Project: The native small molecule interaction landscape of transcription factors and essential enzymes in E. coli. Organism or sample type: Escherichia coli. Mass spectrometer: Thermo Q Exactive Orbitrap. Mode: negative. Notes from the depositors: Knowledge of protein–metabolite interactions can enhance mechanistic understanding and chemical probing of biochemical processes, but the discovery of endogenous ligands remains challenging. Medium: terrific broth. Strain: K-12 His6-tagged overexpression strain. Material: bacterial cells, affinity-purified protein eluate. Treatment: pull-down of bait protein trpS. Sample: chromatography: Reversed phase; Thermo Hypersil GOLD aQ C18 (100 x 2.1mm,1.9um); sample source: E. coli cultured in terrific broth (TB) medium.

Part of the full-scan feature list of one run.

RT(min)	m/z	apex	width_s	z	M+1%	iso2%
1.02	417.861	2.3e5	16	-	-	-
1.02	416.888	2.1e5	5	-	-	-
1.02	504.831	2.0e5	16	-	-	-
1.02	375.923	2.0e5	6	-	-	-
1.02	398.867	1.8e5	18	-	-	-
1.02	116.906	1.8e5	7	-	-	-
1.02	460.878	1.8e5	6	-	-	-
1.02	118.903	1.8e5	8	-	-	-
1.02	354.878	1.7e5	5	-	-	-
1.02	463.866	1.6e5	5	-	-	-
1.02	221.102	1.4e5	18	-	-	-
1.04	212.972	2.6e6	9	-	-	-
1.04	215.961	2.0e6	12	-	-	-
1.04	107.007	1.5e6	8	-	-	-
1.04	277.972	1.1e6	8	-	-	-
1.04	280.960	1.1e6	8	-	-	-
1.04	317.964	9.0e5	7	-	-	-
1.04	383.936	8.5e5	8	-	-	-
1.04	168.972	8.5e5	21	-	-	-
1.04	218.949	8.2e5	14	-	-	-
1.04	386.924	6.9e5	8	-	-	-
1.04	320.953	6.2e5	8	-	-	-
1.04	147.973	5.7e5	13	-	-	-
1.04	564.790	5.4e5	22	-	-	-
1.04	283.949	4.9e5	9	-	-	-
1.04	229.976	4.2e5	12	-	-	-
1.04	109.996	4.2e5	9	-	-	-
1.04	458.826	4.1e5	25	-	-	-
1.04	395.879	4.0e5	12	-	-	-
1.04	182.988	3.9e5	15	-	-	-
1.04	329.907	3.5e5	11	-	-	-
1.04	323.941	3.1e5	8	-	-	-
1.04	389.913	3.1e5	9	-	-	-
1.04	501.843	2.8e5	12	-	-	-
1.04	451.923	2.7e5	8	-	-	-
1.04	523.825	2.6e5	12	-	-	-
1.04	488.928	2.6e5	5	-	-	-
1.04	629.790	2.3e5	9	-	-	-
1.04	448.935	2.1e5	6	-	-	-
1.04	385.952	2.0e5	6	-	-	-
1.04	345.959	2.0e5	5	-	-	-
1.04	382.963	1.9e5	6	-	-	-
1.04	297.964	1.7e5	5	-	-	-
1.04	294.976	1.7e5	6	-	-	-
1.04	454.912	1.5e5	5	-	-	-
1.04	563.817	1.4e5	7	-	-	-
1.04	438.860	1.4e5	20	-	-	-
1.04	286.937	1.3e5	5	-	-	-
1.04	591.813	1.3e5	5	-	-	-
1.04	166.993	1.3e5	6	-	-	-
1.05	252.965	3.4e6	9	-	-	-
1.05	184.097	9.9e5	8	-	-	-
1.05	423.929	8.5e5	8	-	-	-
1.05	988.646	5.2e5	18	-	-	-
1.05	469.171	5.0e5	7	-	-	-
1.05	670.754	4.8e5	21	-	-	-
1.05	140.107	3.6e5	6	-	-	-
1.05	242.176	2.7e5	8	-	-	-
1.05	776.718	2.7e5	16	-	-	-
1.05	435.871	2.6e5	12	-	-	-
1.05	860.700	2.6e5	18	-	-	-
1.05	489.140	2.3e5	4	-	-	-
1.05	250.108	2.3e5	7	-	-	-
1.05	604.782	2.2e5	20	-	-	-
1.05	463.921	2.1e5	7	-	-	-
1.05	710.746	2.1e5	16	-	-	-
1.05	283.118	1.9e5	7	-	-	-
1.05	589.800	1.8e5	12	-	-	-
1.05	728.750	1.6e5	12	-	-	-
1.05	498.818	1.6e5	24	-	-	-
1.05	648.772	1.5e5	20	-	-	-
1.05	392.854	1.5e5	19	-	-	-
1.05	735.754	1.5e5	5	-	-	-
1.05	841.717	1.3e5	8	-	-	-
1.07	135.044	9.7e6	9	1	9	-
1.07	255.954	2.7e6	12	-	-	-
1.07	318.937	2.6e6	9	-	-	-
1.07	358.930	2.3e6	9	-	-	-
1.07	321.925	2.0e6	11	-	-	-
1.07	143.106	1.4e6	12	1	9	-
1.07	464.893	1.2e6	9	-	-	-
1.07	324.914	9.5e5	12	-	-	-
1.07	426.917	9.3e5	9	-	-	-
1.07	258.942	7.3e5	13	-	-	-
1.07	171.138	7.3e5	15	-	-	-
1.07	570.858	6.3e5	8	-	-	-
1.07	489.900	5.1e5	8	-	-	-
1.07	492.889	5.0e5	9	-	-	-
1.07	636.830	4.9e5	8	-	-	-
1.07	269.969	4.4e5	12	-	-	-
1.07	167.019	4.3e5	16	-	-	-
1.07	398.922	3.9e5	9	-	-	-
1.07	292.958	3.8e5	9	-	-	-
1.07	335.941	3.8e5	9	-	-	-
1.07	429.905	3.8e5	9	-	-	-
1.07	742.795	3.6e5	7	-	-	-
1.07	529.893	3.5e5	7	-	-	-
1.07	745.783	3.5e5	8	-	-	-
1.07	676.823	3.5e5	7	-	-	-
1.07	532.882	3.4e5	8	-	-	-
